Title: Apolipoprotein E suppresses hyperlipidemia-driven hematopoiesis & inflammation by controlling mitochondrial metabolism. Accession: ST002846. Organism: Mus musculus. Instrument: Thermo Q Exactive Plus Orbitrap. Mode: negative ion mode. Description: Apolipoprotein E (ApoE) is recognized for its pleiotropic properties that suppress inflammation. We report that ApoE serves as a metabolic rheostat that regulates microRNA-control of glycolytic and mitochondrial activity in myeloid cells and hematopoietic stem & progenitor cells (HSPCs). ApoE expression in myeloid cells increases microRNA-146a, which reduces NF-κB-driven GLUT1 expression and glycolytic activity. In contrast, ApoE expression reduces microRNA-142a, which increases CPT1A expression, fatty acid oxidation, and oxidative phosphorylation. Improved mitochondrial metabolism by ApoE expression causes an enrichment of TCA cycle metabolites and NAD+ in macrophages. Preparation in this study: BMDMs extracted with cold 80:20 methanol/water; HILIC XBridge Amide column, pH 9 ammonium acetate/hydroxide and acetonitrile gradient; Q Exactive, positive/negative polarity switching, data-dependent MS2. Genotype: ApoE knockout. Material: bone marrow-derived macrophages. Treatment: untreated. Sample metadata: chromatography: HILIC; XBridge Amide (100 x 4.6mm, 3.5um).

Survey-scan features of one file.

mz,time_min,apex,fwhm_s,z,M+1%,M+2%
785.0222,9.75,5.1e5,29,-,-,-
436.0253,9.75,4.4e5,11,-,-,-
272.0185,9.75,4.3e5,13,-,-,-
140.9914,9.75,3.9e5,13,-,-,-
518.0275,9.75,3.4e5,11,-,-,-
201.0254,9.75,1.3e5,10,-,-,-
731.0163,9.78,9.7e5,42,1,21,-
744.0681,9.78,7.2e5,13,-,-,-
305.1632,9.78,3.5e5,21,-,-,-
846.0382,9.78,3.1e5,29,-,-,-
682.0364,9.78,2.5e5,11,-,-,-
826.0726,9.78,2.4e5,10,-,-,-
79.5635,9.78,1.1e5,13,-,-,-
212.0655,9.81,7.0e5,11,-,-,-
368.0640,9.81,6.5e5,10,-,-,-
304.9996,9.81,5.3e5,33,-,-,-
218.0105,9.81,4.0e5,7,-,-,-
130.0621,9.81,2.5e5,10,-,-,-
600.0311,9.81,2.5e5,13,-,-,-
651.0119,9.81,2.4e5,20,-,-,-
703.5194,9.81,2.0e5,11,-,-,-
469.3077,9.81,1.7e5,28,-,-,-
141.0316,9.83,5.9e5,41,-,-,-
308.0420,9.83,5.4e5,8,-,-,-
141.0530,9.83,4.0e5,54,-,-,-
141.0276,9.86,1.0e6,47,-,-,-
294.0682,9.86,2.8e5,10,-,-,-
140.6113,9.86,1.4e5,8,-,-,-
238.9939,9.89,7.1e5,49,-,-,-
376.0719,9.89,2.7e5,11,-,-,-
223.0022,9.89,2.4e5,10,-,-,-
141.0341,9.92,8.2e5,11,-,-,-
222.3343,9.92,2.8e5,129,-,-,-
610.0724,9.94,6.3e5,10,-,-,-
568.0111,9.94,4.0e5,52,-,-,-
650.0154,9.94,3.8e5,33,-,-,-
469.0743,9.94,2.3e5,10,-,-,-
87.0089,9.94,1.1e5,11,-,-,-
141.1405,9.97,3.6e5,15,-,-,-
692.0770,9.97,2.4e5,10,-,-,-
446.0637,10.00,8.6e5,13,-,-,-
528.0660,10.00,5.8e5,13,-,-,-
223.0377,10.00,2.4e5,16,-,-,-
158.9889,10.00,2.4e5,33,-,-,-
469.3007,10.00,2.2e5,33,-,-,-
386.9421,10.00,1.3e5,13,-,-,-
159.0665,10.02,5.6e5,8,-,-,-
140.8946,10.02,5.2e5,44,-,-,-
223.0054,10.02,5.0e5,57,-,-,-
82.0034,10.02,4.4e5,18,-,-,-
867.0263,10.02,3.6e5,26,-,-,-
181.0483,10.02,3.0e5,7,-,-,-
744.5194,10.02,2.6e5,29,-,-,-
111.0199,10.02,1.5e5,20,-,-,-
62.1870,10.02,1.1e5,67,-,-,-
140.6732,10.05,9.4e5,11,-,-,-
839.0533,10.05,5.3e5,72,-,-,-
304.9641,10.05,1.8e5,10,-,-,-
223.0109,10.08,1.1e6,127,-,-,-
387.0057,10.08,7.8e5,121,-,-,-
550.9973,10.08,3.9e5,31,-,-,-
813.0209,10.08,3.9e5,54,-,-,-
140.2400,10.08,3.7e5,33,-,-,-
632.9842,10.08,2.5e5,16,-,-,-
305.2227,10.08,1.7e5,11,-,-,-
141.0374,10.11,9.7e5,13,-,-,-
799.0523,10.11,5.7e5,68,-,-,-
131.0349,10.11,4.4e5,8,-,-,-
140.9824,10.11,3.6e5,51,-,-,-
387.8196,10.11,2.5e5,39,-,-,-
826.5234,10.11,2.2e5,46,-,-,-
388.6000,10.11,1.7e5,31,-,-,-
303.9232,10.13,2.5e5,31,-,-,-
85.0298,10.13,2.5e5,62,-,-,-
390.1023,10.16,9.9e5,11,-,-,-
472.1052,10.16,4.8e5,11,-,-,-
554.0417,10.16,4.5e5,82,-,-,-
636.1134,10.16,2.7e5,10,-,-,-
303.9276,10.16,2.6e5,103,-,-,-
161.0453,10.16,2.5e5,20,-,-,-
88.5639,10.16,2.0e5,68,-,-,-
117.9758,10.16,1.8e5,11,-,-,-
577.5507,10.16,1.3e5,26,-,-,-
292.0023,10.16,1.2e5,29,-,-,-
64.8081,10.16,1.1e5,23,-,-,-
220.0828,10.19,3.7e5,13,-,-,-
718.0504,10.19,3.3e5,42,-,-,-
718.1180,10.19,2.0e5,8,-,-,-
445.1869,10.19,1.6e5,15,-,-,-
140.9962,10.21,1.1e6,20,-,-,-
305.1643,10.21,3.9e5,15,-,-,-
554.1097,10.21,3.4e5,10,-,-,-
304.8268,10.21,3.1e5,75,-,-,-
222.8972,10.21,3.1e5,44,-,-,-
226.0279,10.21,2.4e5,47,-,-,-
569.0082,10.21,2.2e5,51,-,-,-
723.0302,10.21,2.0e5,10,-,-,-
97.0264,10.21,1.8e5,47,-,-,-
739.0029,10.21,1.5e5,15,-,-,-
68.0141,10.21,1.2e5,42,-,-,-
223.0054,10.24,5.0e5,73,-,-,-
386.9930,10.24,4.5e5,103,-,-,-
155.0325,10.24,3.3e5,90,-,-,-
134.0476,10.24,2.2e5,36,-,-,-
197.0488,10.24,1.5e5,11,-,-,-
879.5537,10.27,7.3e5,16,-,-,-
636.0457,10.27,3.6e5,24,-,-,-
141.0454,10.27,3.2e5,21,-,-,-
662.0136,10.27,3.0e5,29,-,-,-
527.9915,10.27,2.8e5,15,-,-,-
386.8253,10.27,2.5e5,10,-,-,-
402.0375,10.30,6.5e5,13,-,-,-
320.0343,10.30,6.2e5,11,-,-,-
897.5039,10.30,3.1e5,129,-,-,-
386.9858,10.30,2.9e5,70,-,-,-
401.1309,10.30,2.1e5,11,-,-,-
580.0603,10.30,1.7e5,11,-,-,-
484.0410,10.32,5.7e5,13,-,-,-
74.0249,10.32,5.5e5,20,-,-,-
566.0444,10.32,4.2e5,11,-,-,-
648.0493,10.32,3.8e5,11,-,-,-
730.0536,10.32,3.6e5,11,-,-,-
498.0558,10.32,2.9e5,16,-,-,-
416.0530,10.32,2.1e5,11,-,-,-
304.9894,10.32,2.1e5,18,-,-,-
87.0089,10.32,1.3e5,13,-,-,-
238.0307,10.35,5.0e5,13,-,-,-
305.1683,10.35,4.3e5,28,-,-,-
305.0836,10.35,3.4e5,39,-,-,-
141.8020,10.35,3.3e5,21,-,-,-
249.0358,10.35,2.8e5,8,-,-,-
387.2332,10.35,2.8e5,10,-,-,-
445.9885,10.35,2.5e5,13,-,-,-
386.2311,10.35,1.4e5,33,-,-,-
141.0384,10.38,8.8e5,7,-,-,-
306.1267,10.38,2.6e5,85,-,-,-
222.9818,10.38,2.5e5,104,-,-,-
701.0279,10.38,2.4e5,11,-,-,-
135.0200,10.38,2.4e5,21,-,-,-
509.0218,10.38,2.2e5,34,-,-,-
281.9824,10.38,2.0e5,39,-,-,-
331.0395,10.38,1.9e5,7,-,-,-
222.3315,10.38,1.6e5,13,-,-,-
469.3047,10.40,2.2e5,33,-,-,-
638.0875,10.43,5.1e5,11,-,-,-
386.8169,10.43,2.9e5,21,-,-,-
280.1037,10.43,2.8e5,7,-,-,-
223.1423,10.43,2.7e5,24,-,-,-
305.2166,10.43,2.6e5,51,-,-,-
180.0416,10.43,2.5e5,21,-,-,-
481.1266,10.43,2.0e5,10,-,-,-
198.0750,10.43,1.7e5,21,-,-,-
75.0088,10.43,1.6e5,23,-,-,-
222.9278,10.46,3.3e5,21,-,-,-
883.0965,10.46,2.3e5,13,-,-,-
305.0618,10.49,1.7e5,15,-,-,-
319.0393,10.49,1.4e5,16,-,-,-
562.1275,10.51,1.0e6,11,-,-,-
644.1315,10.51,9.7e5,11,-,-,-
141.0292,10.51,7.4e5,46,-,-,-
801.0920,10.51,7.4e5,15,-,-,-
726.1352,10.51,5.8e5,10,-,-,-
242.0798,10.51,5.6e5,11,-,-,-
808.1409,10.51,2.7e5,15,-,-,-
313.1132,10.51,2.3e5,8,-,-,-
445.1876,10.51,1.8e5,34,-,-,-
141.7999,10.54,3.8e5,13,-,-,-
140.2410,10.54,3.0e5,16,-,-,-
109.0408,10.54,2.2e5,11,-,-,-
103.0036,10.54,2.2e5,7,-,-,-
142.3042,10.54,1.6e5,21,-,-,-
235.0202,10.57,5.5e5,8,-,-,-
317.0234,10.57,3.7e5,8,-,-,-
213.0384,10.57,3.1e5,7,-,-,-
795.0307,10.57,2.3e5,7,-,-,-
387.3080,10.57,1.9e5,21,-,-,-
266.0782,10.57,1.8e5,23,-,-,-
467.0139,10.59,1.0e6,10,-,-,-
631.0229,10.59,9.4e5,10,-,-,-
131.0350,10.59,9.4e5,8,-,-,-
73.0296,10.59,5.8e5,10,-,-,-
713.0268,10.59,5.5e5,7,-,-,-
140.8447,10.59,4.7e5,13,-,-,-
350.0449,10.59,3.7e5,16,-,-,-
223.3667,10.59,3.2e5,65,-,-,-
755.0385,10.59,3.1e5,7,-,-,-
120.0166,10.59,2.1e5,42,-,-,-
549.0161,10.62,9.6e5,8,-,-,-
104.0352,10.62,6.9e5,13,-,-,-
714.0330,10.62,4.9e5,7,-,-,-
223.1099,10.62,4.5e5,98,-,-,-
673.0319,10.62,4.2e5,11,-,-,-
305.1671,10.62,4.1e5,47,-,-,-
304.9946,10.62,3.2e5,41,-,-,-
305.5776,10.62,3.0e5,38,-,-,-
786.0230,10.62,1.7e5,20,-,-,-
111.0200,10.62,1.3e5,15,-,-,-
140.8947,10.65,4.6e5,38,-,-,-
140.9805,10.65,4.5e5,23,-,-,-
514.0511,10.65,4.4e5,10,-,-,-
268.0412,10.65,4.3e5,13,-,-,-
387.2327,10.65,2.7e5,24,-,-,-
141.0551,10.65,2.4e5,15,-,-,-
387.8194,10.65,2.3e5,57,-,-,-
387.0742,10.65,1.5e5,13,-,-,-
432.0480,10.68,3.9e5,16,-,-,-
236.0652,10.68,3.4e5,11,-,-,-
140.9924,10.68,3.3e5,26,-,-,-
596.0546,10.68,2.7e5,10,-,-,-
161.0454,10.68,1.9e5,23,-,-,-
678.0619,10.68,1.8e5,10,-,-,-
134.0475,10.68,1.6e5,20,-,-,-
813.0210,10.70,1.9e5,11,-,-,-
131.0463,10.70,1.5e5,10,-,-,-
70.4509,10.70,1.2e5,34,-,-,-
468.7571,10.73,1.8e5,10,-,-,-
686.5246,10.73,1.7e5,11,-,-,-
141.0602,10.76,1.0e6,8,-,-,-
386.8243,10.76,2.8e5,49,-,-,-
445.9883,10.76,2.1e5,36,-,-,-
387.3015,10.76,1.9e5,37,-,-,-
141.0028,10.79,4.8e5,23,-,-,-
304.8814,10.79,4.0e5,20,-,-,-
141.0534,10.79,3.8e5,39,-,-,-
222.6719,10.79,2.1e5,103,-,-,-
222.8998,10.81,3.1e5,54,-,-,-
469.0744,10.81,2.9e5,23,-,-,-
850.0315,10.81,2.6e5,13,-,-,-
744.5192,10.81,2.3e5,34,-,-,-
64.8081,10.81,1.2e5,31,-,-,-
460.0579,10.84,8.3e5,11,-,-,-
542.0608,10.84,5.3e5,11,-,-,-
757.0497,10.84,4.7e5,20,-,-,-
387.0601,10.84,4.3e5,60,-,-,-
656.9989,10.84,3.5e5,34,-,-,-
706.0710,10.84,2.4e5,8,-,-,-
788.0759,10.84,1.8e5,8,-,-,-
388.6036,10.84,1.8e5,10,-,-,-
116.0354,10.84,1.4e5,20,-,-,-
141.0315,10.87,6.9e5,21,-,-,-
76.2576,10.87,5.4e5,127,-,-,-
624.0668,10.87,5.3e5,11,-,-,-
427.0191,10.87,4.4e5,49,-,-,-
308.0309,10.87,4.1e5,126,-,-,-
304.8312,10.87,3.4e5,54,-,-,-
387.0670,10.87,2.7e5,37,-,-,-
140.9868,10.87,2.5e5,29,-,-,-
881.0567,10.87,2.4e5,85,-,-,-
70.4516,10.87,1.8e5,26,-,-,-
387.1166,10.87,1.4e5,13,-,-,-
674.5432,10.89,6.4e5,20,-,-,-
821.0074,10.89,2.3e5,46,-,-,-
140.6111,10.89,1.6e5,8,-,-,-
263.0126,10.92,4.9e5,49,-,-,-
839.5550,10.92,1.9e5,18,-,-,-
232.9789,10.92,1.8e5,16,-,-,-
744.0174,10.95,6.6e5,26,-,-,-
879.5530,10.95,6.2e5,16,-,-,-
645.0186,10.95,5.1e5,37,-,-,-
140.2388,10.95,4.5e5,39,-,-,-
223.1085,10.95,4.2e5,31,-,-,-
809.0271,10.95,3.8e5,28,-,-,-
492.9907,10.95,2.9e5,49,-,-,-
222.8973,10.95,2.9e5,44,-,-,-
390.0342,10.98,4.7e5,122,-,-,-
82.0034,10.98,4.2e5,16,-,-,-
574.9954,10.98,4.1e5,24,-,-,-
140.2409,10.98,3.0e5,13,-,-,-
304.9625,10.98,2.4e5,18,-,-,-
799.0523,11.00,5.1e5,47,-,-,-
509.0217,11.00,3.6e5,18,-,-,-
209.9994,11.00,2.3e5,65,-,-,-
363.9859,11.00,1.8e5,18,-,-,-
79.5634,11.00,1.1e5,10,-,-,-
469.0645,11.03,8.3e5,124,-,-,-
472.0375,11.03,4.7e5,82,-,-,-
96.7584,11.03,4.6e5,124,-,-,-
304.8770,11.03,4.1e5,28,-,-,-
739.0032,11.03,3.3e5,42,-,-,-
304.8270,11.03,2.9e5,47,-,-,-
61.3397,11.03,2.5e5,20,-,-,-
610.9921,11.03,2.4e5,36,-,-,-
632.9839,11.03,2.2e5,10,-,-,-
88.5638,11.03,1.8e5,41,-,-,-
742.0528,11.06,9.1e5,13,1,37,-
305.0466,11.06,6.2e5,122,-,-,-
469.0018,11.06,6.1e5,116,-,-,-
223.0347,11.06,5.9e5,127,-,-,-
141.8003,11.06,5.6e5,42,-,-,-
140.2410,11.06,5.4e5,20,-,-,-
824.0564,11.06,5.1e5,10,-,-,-
687.5474,11.06,4.5e5,8,-,-,-
728.5480,11.06,4.4e5,11,-,-,-
686.0222,11.06,4.4e5,26,-,-,-
810.5519,11.06,4.3e5,8,-,-,-
222.9302,11.06,4.3e5,49,-,-,-
155.0324,11.06,3.0e5,21,-,-,-
386.8186,11.06,3.0e5,16,-,-,-
117.2596,11.06,2.8e5,122,-,-,-
386.7496,11.06,2.5e5,59,-,-,-
701.0263,11.06,1.8e5,21,-,-,-
604.0156,11.06,1.8e5,47,-,-,-
468.7515,11.06,1.7e5,16,-,-,-
386.2306,11.06,1.7e5,15,-,-,-
305.1716,11.08,2.8e5,8,-,-,-
141.0474,11.08,2.6e5,49,-,-,-
410.9878,11.08,2.4e5,42,-,-,-
305.2211,11.08,2.4e5,36,-,-,-
769.5519,11.11,6.1e5,10,-,-,-
82.0034,11.11,4.6e5,20,-,-,-
144.0245,11.11,3.7e5,85,-,-,-
181.0094,11.11,2.9e5,59,-,-,-
141.0394,11.11,2.8e5,33,-,-,-
305.0515,11.11,2.8e5,13,-,-,-
223.7084,11.11,2.6e5,41,-,-,-
140.9874,11.11,2.6e5,13,-,-,-
805.0342,11.11,2.0e5,13,-,-,-
85.5953,11.11,1.1e5,20,-,-,-
223.1436,11.14,2.7e5,44,-,-,-
387.3068,11.14,1.8e5,13,-,-,-
487.0030,11.14,1.6e5,10,-,-,-
703.0170,11.17,3.6e5,21,-,-,-
385.4608,11.17,1.7e5,29,-,-,-
141.0365,11.19,9.5e5,18,-,-,-
727.0226,11.19,4.6e5,18,2,57,-
223.1118,11.19,4.4e5,15,-,-,-
387.2358,11.19,3.1e5,13,-,-,-
593.0214,11.19,3.0e5,42,-,-,-
486.0070,11.19,1.9e5,28,-,-,-
650.0150,11.19,1.8e5,18,-,-,-
645.5205,11.19,1.2e5,8,-,-,-
345.0159,11.22,6.6e5,38,-,-,-
140.9993,11.22,5.5e5,18,-,-,-
304.9997,11.22,5.4e5,59,-,-,-
839.0536,11.22,4.4e5,39,-,-,-
768.0271,11.22,3.8e5,49,-,-,-
511.0171,11.22,2.4e5,46,-,-,-
809.0261,11.22,2.0e5,7,-,-,-
388.6035,11.22,1.7e5,18,-,-,-
385.4543,11.22,1.2e5,13,-,-,-
79.5636,11.22,9.6e4,13,-,-,-
140.9807,11.25,3.4e5,18,-,-,-
744.5196,11.25,2.2e5,7,-,-,-
140.9921,11.25,1.4e5,18,-,-,-
125.0434,11.30,2.6e5,10,-,-,-
236.9991,11.33,4.4e5,8,-,-,-
728.0373,11.33,4.2e5,8,-,-,-
321.0807,11.33,3.3e5,13,-,-,-
141.0423,11.33,1.7e5,24,-,-,-
403.0839,11.33,1.2e5,8,-,-,-
256.2364,11.33,1.0e5,32,-,-,-
564.0287,11.36,6.8e5,10,-,-,-
238.9939,11.36,6.7e5,47,-,-,-
646.0330,11.36,6.3e5,8,-,-,-
319.0023,11.36,2.0e5,7,-,-,-
254.9612,11.36,1.6e5,45,-,-,-
381.0096,11.36,1.3e5,22,-,-,-
89.0440,11.36,1.0e5,16,-,-,-
154.0119,11.38,5.2e5,12,-,-,-
180.0416,11.38,3.0e5,25,-,-,-
91.0303,11.38,2.3e5,21,-,-,-
251.9891,11.38,2.2e5,12,-,-,-
115.0036,11.38,2.2e5,12,-,-,-
287.0498,11.38,1.7e5,8,-,-,-
415.9956,11.38,1.5e5,8,-,-,-
177.0405,11.38,1.4e5,8,-,-,-
211.9709,11.38,1.3e5,8,-,-,-
128.0045,11.38,6.2e4,15,-,-,-
446.1904,11.38,5.9e4,25,-,-,-
241.0305,11.41,6.9e5,22,-,-,-
267.0904,11.41,5.6e5,18,-,-,-
215.0324,11.41,4.0e5,13,-,-,-
180.0378,11.41,2.9e5,23,-,-,-
181.0349,11.41,2.5e5,27,-,-,-
121.0140,11.41,2.5e5,23,-,-,-
297.1012,11.41,1.7e5,13,-,-,-
415.1031,11.41,1.6e5,10,-,-,-
71.0139,11.41,1.4e5,16,-,-,-
189.9889,11.41,1.0e5,8,-,-,-
167.0328,11.41,9.9e4,8,-,-,-
133.0507,11.41,9.7e4,13,-,-,-
324.1124,11.41,9.5e4,17,-,-,-
126.0561,11.41,9.3e4,17,-,-,-
140.9848,11.41,8.7e4,17,-,-,-
104.0353,11.41,6.5e4,44,-,-,-
186.0382,11.41,6.2e4,15,-,-,-
239.0601,11.41,5.7e4,12,-,-,-
215.0148,11.44,8.2e5,27,1,6,39
85.0298,11.44,4.1e5,20,-,-,-
120.0166,11.44,3.3e5,27,-,-,-
243.0275,11.44,2.6e5,20,-,-,-
367.0892,11.44,2.4e5,13,-,-,-
295.0857,11.44,2.2e5,17,-,-,-
281.0517,11.44,1.7e5,15,-,-,-
385.0996,11.44,1.7e5,10,-,-,-
303.0347,11.44,1.5e5,12,-,-,-
343.0442,11.44,1.5e5,13,-,-,-
159.0666,11.44,1.4e5,13,-,-,-
337.0966,11.44,1.2e5,12,-,-,-
395.1498,11.44,1.1e5,18,-,-,-
